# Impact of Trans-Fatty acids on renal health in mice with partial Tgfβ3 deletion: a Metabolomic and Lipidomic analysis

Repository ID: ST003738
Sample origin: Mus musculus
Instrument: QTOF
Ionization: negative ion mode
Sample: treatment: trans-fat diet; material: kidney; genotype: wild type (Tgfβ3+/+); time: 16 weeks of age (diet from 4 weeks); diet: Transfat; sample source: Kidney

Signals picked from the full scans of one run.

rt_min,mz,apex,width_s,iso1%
22.98,392.883,1.1e3,26,-
22.99,695.959,3.1e3,119,-
22.99,152.899,1.9e3,347,-
22.99,231.989,1.8e3,98,-
22.99,267.934,1.3e3,34,-
22.99,56.964,1.1e3,18,-
22.99,859.689,1.0e3,26,-
22.99,371.003,1.0e3,24,-
23.01,642.961,1.8e3,121,-
23.01,302.928,1.6e3,180,-
23.01,219.870,1.1e3,46,-
23.01,674.957,1.1e3,71,-
23.03,745.956,2.9e3,164,-
23.03,151.894,1.2e3,20,-
23.03,341.860,1.1e3,17,-
23.03,800.116,1.1e3,29,-
23.03,554.788,1.0e3,24,-
23.04,200.986,1.5e3,131,-
23.04,173.995,1.2e3,17,-
23.06,236.948,1.3e3,11,-
23.06,56.944,1.2e3,34,-
23.06,134.988,1.0e3,43,-
23.08,84.939,1.1e3,10,-
23.08,776.961,1.0e3,15,-
23.09,421.840,1.6e3,325,-
23.09,1323.204,1.2e3,59,-
23.11,95.952,1.3e3,148,-
23.11,276.897,1.2e3,14,-
23.11,262.912,1.2e3,9,-
23.13,724.952,1.2e3,89,-
23.13,952.107,1.2e3,74,-
23.13,291.885,1.1e3,25,-
23.14,330.895,1.2e3,38,-
23.16,303.916,1.4e3,18,-
23.16,148.956,1.2e3,38,-
23.18,175.873,1.1e3,13,-
23.19,956.965,1.0e3,11,-
23.21,260.865,1.4e3,14,-
23.23,294.879,1.0e3,36,-
23.23,286.955,1.0e3,5,-
23.23,426.890,1.0e3,33,-
23.24,690.751,1.1e3,96,-
23.24,550.797,1.1e3,54,-
23.24,484.814,1.1e3,36,-
23.24,329.029,1.1e3,12,-
23.26,151.892,1.3e3,4,-
23.28,774.948,1.2e3,139,-
23.28,451.969,1.1e3,42,-
23.29,407.860,1.1e3,14,-
23.31,174.907,1.1e3,4,-
23.31,87.925,1.1e3,4,-
23.33,700.962,1.8e3,141,-
23.33,454.792,1.0e3,11,-
23.34,681.960,2.3e3,193,-
23.34,178.950,1.2e3,10,-
23.34,236.927,1.2e3,29,-
23.36,276.892,1.3e3,8,-
23.36,122.895,1.2e3,22,-
23.36,116.928,1.1e3,13,-
23.38,540.817,1.5e3,99,-
23.38,178.953,1.2e3,6,-
23.38,470.830,1.2e3,65,-
23.38,352.925,1.1e3,21,-
23.38,225.915,1.1e3,61,-
23.39,116.986,1.4e3,117,-
23.39,303.882,1.4e3,47,-
23.39,452.851,1.1e3,18,-
23.39,246.934,1.1e3,20,-
23.41,166.922,1.2e3,94,-
23.43,201.892,1.1e3,30,-
23.44,68.996,1.3e3,42,-
23.44,393.894,1.3e3,228,-
23.44,412.894,1.1e3,11,-
23.44,330.894,1.1e3,14,-
23.44,303.861,1.1e3,25,-
23.48,132.938,1.1e3,14,-
23.48,392.879,1.1e3,24,-
23.49,267.934,1.2e3,52,-
23.49,276.898,1.1e3,12,-
23.51,489.830,1.1e3,26,-
23.51,291.883,1.1e3,15,-
23.51,604.795,1.0e3,27,-
23.53,305.861,2.5e3,11,-
23.53,692.958,1.6e3,352,-
23.53,105.014,1.2e3,25,-
23.53,478.821,1.0e3,15,-
23.54,408.844,1.1e3,66,-
23.56,444.011,1.2e3,108,-
23.56,97.947,1.1e3,12,-
23.58,96.939,1.2e3,33,-
23.59,219.951,1.5e3,8,-
23.61,321.890,1.7e3,109,-
23.61,256.934,1.5e3,65,-
23.61,730.050,1.2e3,120,-
23.61,84.939,1.1e3,59,-
23.61,297.828,1.0e3,18,-
23.63,378.918,1.2e3,77,-
23.64,70.999,1.2e3,86,-
23.64,878.088,1.2e3,122,-
23.64,120.991,1.0e3,14,-
23.66,137.873,1.0e3,29,-
23.68,323.891,1.1e3,19,-
23.69,880.085,1.1e3,78,-
23.71,466.829,1.2e3,14,-
23.73,488.829,1.4e3,57,-
23.74,458.862,1.2e3,105,-
23.74,258.981,1.1e3,17,-
23.74,800.116,1.1e3,105,-
23.76,686.750,1.2e3,136,-
23.78,148.940,1.4e3,5,-
23.79,262.912,1.0e3,16,-
23.79,741.080,1.0e3,80,-
23.81,291.881,1.2e3,13,-
23.84,295.991,1.5e3,40,-
23.86,130.928,1.8e3,8,-
23.86,656.032,1.1e3,42,-
23.88,132.938,1.2e3,30,-
23.88,303.882,1.1e3,30,-
23.88,478.824,1.1e3,94,-
23.88,278.901,1.0e3,8,-
23.88,151.895,1.0e3,24,-
23.89,443.830,2.6e3,725,-
23.89,248.963,2.0e3,98,-
23.89,232.893,1.6e3,63,-
23.89,610.803,1.1e3,17,-
23.91,257.920,1.8e3,215,-
23.91,466.824,1.2e3,38,-
23.91,236.928,1.2e3,17,-
23.91,148.955,1.1e3,18,-
23.91,392.880,1.1e3,15,-
23.93,98.939,1.4e3,97,-
23.94,398.884,1.1e3,29,-
23.99,291.883,1.3e3,13,-
23.99,330.897,1.2e3,27,-
24.03,310.930,1.7e3,513,-
24.03,236.927,1.1e3,7,-
24.03,96.939,1.0e3,25,-
24.04,148.942,1.5e3,11,-
24.06,618.774,1.2e3,105,-
24.06,202.859,1.1e3,22,-
24.06,445.831,1.1e3,16,-
24.08,404.857,1.3e3,11,-
24.08,544.818,1.1e3,66,-
24.08,344.858,1.1e3,7,-
24.09,136.863,1.2e3,69,-
24.11,312.172,1.1e3,64,-
24.13,305.913,1.3e3,78,-
24.13,258.981,1.1e3,13,-
24.14,470.830,1.3e3,15,-
24.16,236.950,1.5e3,86,-
24.18,178.951,1.6e3,32,-
24.18,552.796,1.2e3,6,-
24.19,731.957,1.9e3,256,-
24.19,889.117,1.2e3,129,-
24.19,170.912,1.1e3,17,-
24.21,256.933,1.2e3,21,-
24.21,116.928,1.1e3,20,-
24.23,231.931,1.4e3,134,-
24.23,480.813,1.3e3,299,-
24.23,351.905,1.1e3,36,-
24.24,297.828,1.2e3,42,-
24.26,330.896,1.4e3,11,-
24.26,344.856,1.2e3,23,-
24.28,178.951,1.4e3,33,-
24.28,181.992,1.1e3,33,-
24.28,175.874,1.1e3,22,-
24.28,89.918,1.0e3,10,-
24.29,412.894,1.1e3,45,-
24.31,219.951,1.9e3,15,-
24.31,462.880,1.2e3,26,-
24.33,239.945,1.2e3,13,-
24.33,229.917,1.2e3,49,-
24.34,98.939,1.2e3,6,-
24.34,131.882,1.1e3,8,-
24.38,157.931,1.2e3,44,-
24.38,200.986,1.2e3,33,-
24.38,489.826,1.1e3,41,-
24.39,141.888,1.1e3,33,-
24.39,524.849,1.1e3,21,-
24.39,595.966,1.0e3,29,-
24.41,404.854,1.4e3,18,-
24.41,260.865,1.1e3,30,-
24.43,754.733,1.1e3,43,-
24.43,378.081,1.0e3,17,-
24.44,726.098,1.3e3,134,-
24.44,151.895,1.2e3,28,-
24.46,219.873,1.1e3,7,-
24.48,68.996,1.7e3,287,-
24.48,93.999,1.1e3,6,-
24.49,91.022,1.2e3,38,-
24.51,202.937,2.5e3,116,-
24.51,276.895,1.4e3,31,-
24.51,148.940,1.3e3,26,-
24.51,262.912,1.3e3,123,-
24.51,473.839,1.2e3,79,-
24.51,120.991,1.1e3,40,-
24.53,795.952,3.0e3,293,-
24.53,323.889,1.3e3,91,-
24.53,239.946,1.0e3,21,-
24.54,344.859,1.5e3,10,-
24.54,750.959,1.4e3,283,-
24.54,392.880,1.1e3,26,-
24.54,294.878,1.1e3,52,-
24.58,173.909,1.1e3,32,-
24.58,164.836,1.0e3,31,-
24.61,172.868,2.8e3,303,-
24.61,246.933,1.2e3,24,-
24.63,676.788,1.1e3,13,-
24.64,118.980,2.8e3,726,-
24.64,1047.937,1.2e3,351,-
24.64,511.823,1.1e3,142,-
24.66,162.933,1.9e3,473,-
24.66,330.895,1.3e3,23,-
24.66,201.893,1.1e3,35,-
24.68,205.985,1.2e3,11,-
24.69,328.875,1.2e3,14,-
24.69,874.135,1.0e3,24,-
24.71,291.883,1.2e3,34,-
24.71,258.982,1.1e3,52,-
24.71,378.919,1.0e3,18,-
24.71,219.870,1.0e3,21,-
24.73,295.989,1.3e3,31,-
24.73,1045.935,1.3e3,320,-
24.73,652.080,1.0e3,39,-
24.74,276.897,1.3e3,8,-
24.74,181.992,1.1e3,18,-
24.74,229.917,1.1e3,11,-
24.76,321.890,1.7e3,58,-
24.76,355.028,1.1e3,10,-
24.76,804.068,1.1e3,16,-
24.76,452.848,1.1e3,64,-
24.79,236.929,1.3e3,11,-
24.79,475.837,1.1e3,9,-
24.79,254.986,1.1e3,25,-
24.79,534.018,1.1e3,15,-
24.81,219.951,1.9e3,20,-
24.81,291.882,1.4e3,73,-
24.84,606.790,1.1e3,54,-
24.86,130.928,1.9e3,9,-
24.86,148.944,1.6e3,13,-
24.86,236.950,1.5e3,72,-
24.86,126.936,1.5e3,275,-
24.86,205.985,1.1e3,12,-
24.88,378.080,1.1e3,40,-
24.88,738.950,1.0e3,72,-
24.89,56.944,1.4e3,108,-
24.89,276.892,1.3e3,11,-
24.89,690.749,1.1e3,12,-
24.91,303.882,1.6e3,129,-
24.91,120.991,1.3e3,31,-
24.91,231.989,1.2e3,84,-
24.91,460.212,1.0e3,8,-
24.93,476.830,1.7e3,204,-
24.93,328.842,1.2e3,6,-
24.93,278.899,1.0e3,13,-
24.96,339.870,2.1e3,152,-
24.96,325.903,1.4e3,116,-
24.96,301.932,1.1e3,34,-
24.96,87.925,1.1e3,11,-
24.98,624.757,1.1e3,6,-
24.99,473.838,1.1e3,32,-
25.03,550.798,1.2e3,132,-
25.04,447.974,1.2e3,10,-
25.04,84.939,1.1e3,21,-
25.04,89.917,1.1e3,36,-
25.04,225.915,1.0e3,60,-
25.06,256.933,1.1e3,33,-
25.08,374.955,1.3e3,15,-
25.08,104.996,1.2e3,17,-
25.08,147.894,1.2e3,79,-
25.08,233.945,1.1e3,28,-
25.08,950.945,1.1e3,22,-
25.08,236.928,1.1e3,4,-
25.08,355.029,1.0e3,9,-
25.08,178.954,1.0e3,6,-
25.09,295.991,1.3e3,12,-
25.09,291.886,1.2e3,16,-
25.11,56.964,1.3e3,61,-
25.11,489.826,1.1e3,26,-
25.11,294.881,1.1e3,6,-
25.11,296.991,1.0e3,23,-
25.13,562.971,1.0e3,15,-
25.14,321.890,1.8e3,46,-
25.14,520.778,1.3e3,25,-
25.14,624.763,1.1e3,11,-
25.16,484.807,1.2e3,45,-
25.18,275.902,1.5e3,9,-
25.19,454.792,1.1e3,49,-
25.19,261.868,1.1e3,5,-
25.21,328.875,1.2e3,6,-
25.21,473.283,1.0e3,18,-
25.24,188.947,2.0e3,90,-
25.24,148.940,1.3e3,24,-
25.24,595.966,1.3e3,158,-
25.24,352.924,1.0e3,45,-
25.24,229.918,1.0e3,72,-
25.24,684.748,1.0e3,9,-
25.24,269.131,1.0e3,11,-
25.26,776.960,1.2e3,64,-
25.26,484.801,1.1e3,8,-
25.28,408.844,1.2e3,41,-
25.28,612.967,1.1e3,58,-
25.29,89.918,1.4e3,104,-
25.29,225.026,1.2e3,74,-
25.29,134.988,1.0e3,49,-
25.31,276.899,1.4e3,9,-
25.31,602.791,1.2e3,45,-
25.33,305.912,1.2e3,55,-
25.33,498.787,1.0e3,35,-
25.34,267.934,1.2e3,71,-
25.34,524.847,1.1e3,46,-
25.34,147.876,1.1e3,9,-
25.36,618.771,1.5e3,315,-
25.36,166.866,1.2e3,6,-
25.36,392.881,1.1e3,65,-
25.36,534.807,1.0e3,49,-
25.36,407.860,1.0e3,9,-
25.38,956.966,1.2e3,148,-
25.38,681.058,1.1e3,22,-
25.38,154.991,1.1e3,29,-
25.41,303.861,1.2e3,7,-
25.41,295.992,1.1e3,10,-
25.41,256.934,1.1e3,9,-
25.43,374.954,1.2e3,11,-
25.43,815.100,1.1e3,10,71
25.44,375.950,2.1e3,12,-
25.44,408.844,1.3e3,65,-
25.44,690.751,1.2e3,74,-
25.46,239.948,1.5e3,52,-
25.46,116.986,1.3e3,15,-
25.46,538.807,1.2e3,125,-
25.46,458.862,1.2e3,88,-
25.46,236.929,1.2e3,16,-
25.46,132.936,1.2e3,35,-
25.46,500.786,1.2e3,128,-
25.46,205.984,1.1e3,51,-
25.46,962.133,1.1e3,15,-
25.46,233.945,1.0e3,14,-
25.48,70.999,1.1e3,38,-
25.48,351.904,1.1e3,21,-
25.49,339.869,2.1e3,47,-
25.51,147.011,2.0e3,647,-
25.51,257.921,1.7e3,230,-
25.51,148.941,1.3e3,15,-
25.51,294.880,1.1e3,71,-
25.53,225.897,1.3e3,53,-
25.53,254.987,1.3e3,41,-
25.53,478.825,1.2e3,117,-
25.53,269.131,1.1e3,11,-
25.53,164.837,1.1e3,42,-
25.54,470.829,1.6e3,138,-
25.54,134.988,1.1e3,5,-
25.54,444.006,1.1e3,26,-
25.56,162.839,2.9e3,505,-
25.56,232.892,1.9e3,224,-
25.56,742.954,1.2e3,212,-
25.56,185.923,1.1e3,6,-
25.58,312.172,1.1e3,19,-
25.58,624.763,1.1e3,19,-
25.58,754.730,1.0e3,29,-
25.58,139.870,1.0e3,18,-
25.59,176.909,2.0e3,264,-
25.59,260.864,1.2e3,44,-
25.59,169.928,1.1e3,79,-
25.61,206.942,1.5e3,174,-
25.61,246.933,1.5e3,137,-
25.61,174.907,1.3e3,154,-
25.61,974.932,1.1e3,9,-
25.63,202.937,2.7e3,221,-
25.63,612.966,1.2e3,17,-
25.63,157.931,1.2e3,50,-
25.63,473.283,1.1e3,8,-
25.63,97.946,1.0e3,22,-
25.64,390.875,1.4e3,430,-
25.64,626.969,1.1e3,10,-
25.66,326.877,2.1e3,290,-
25.66,141.888,1.3e3,86,-
25.66,272.978,1.3e3,19,-
25.66,123.006,1.3e3,56,-
25.66,178.954,1.2e3,13,-
25.66,221.025,1.0e3,16,-
25.66,72.938,1.0e3,10,-
25.68,84.939,1.2e3,13,-
25.69,248.964,1.9e3,138,-
25.69,824.944,1.1e3,57,-
25.69,602.787,1.1e3,26,-
25.69,486.799,1.0e3,26,-
25.73,137.900,2.7e3,490,-
25.73,151.894,1.2e3,36,-
25.73,148.956,1.1e3,8,-
25.74,122.931,3.3e3,482,-
25.74,323.888,1.3e3,18,-
25.74,670.774,1.2e3,120,-
25.76,250.982,1.4e3,304,-
25.76,122.976,1.3e3,60,-
25.76,267.934,1.1e3,31,-
25.76,303.862,1.1e3,12,-
25.76,328.875,1.1e3,28,-
25.78,96.939,1.2e3,26,-
25.78,225.897,1.1e3,8,-
